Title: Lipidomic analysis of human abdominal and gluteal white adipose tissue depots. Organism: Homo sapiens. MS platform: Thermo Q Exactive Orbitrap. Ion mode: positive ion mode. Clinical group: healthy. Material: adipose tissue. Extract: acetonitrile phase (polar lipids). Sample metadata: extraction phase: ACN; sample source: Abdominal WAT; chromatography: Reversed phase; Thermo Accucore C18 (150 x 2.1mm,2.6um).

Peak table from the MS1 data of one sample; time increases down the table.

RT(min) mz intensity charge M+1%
24.88 532.386 5.4e4 2 97
24.88 774.275 5.1e4 - -
24.88 523.473 4.8e4 - -
24.92 714.471 5.3e4 - -
24.92 270.316 5.0e4 - -
24.96 863.754 5.0e4 - -
24.96 305.173 4.2e4 - -
25.01 838.840 1.4e5 - -
25.01 356.289 6.2e4 - -
25.01 405.264 4.6e4 - -
25.05 263.082 4.5e4 - -
25.05 461.366 4.3e4 - -
25.10 286.908 5.8e4 - -
25.10 537.168 5.3e4 - -
25.10 659.515 5.3e4 - -
25.14 352.984 5.5e4 - -
25.14 542.929 4.8e4 - -
25.19 391.342 5.3e4 - -
25.19 291.872 5.2e4 - -
25.19 833.243 4.8e4 - -
25.23 460.925 9.4e4 - -
25.23 567.893 7.9e4 - -
25.23 553.415 6.1e4 - -
25.23 614.573 5.6e4 - -
25.27 777.814 9.4e4 - -
25.27 457.276 6.0e4 - -
25.27 585.478 5.2e4 - -
25.32 675.416 5.1e4 - -
25.36 830.808 5.5e4 - -
25.36 846.487 5.5e4 - -
25.36 566.571 5.0e4 - -
25.36 303.290 4.6e4 - -
25.41 905.762 5.4e4 - -
25.41 288.923 5.0e4 - -
25.45 762.821 8.7e4 - -
25.50 770.852 2.2e5 - -
25.50 365.278 8.3e4 - -
25.50 863.754 5.4e4 - -
25.50 761.222 4.8e4 - -
25.54 357.204 4.8e4 - -
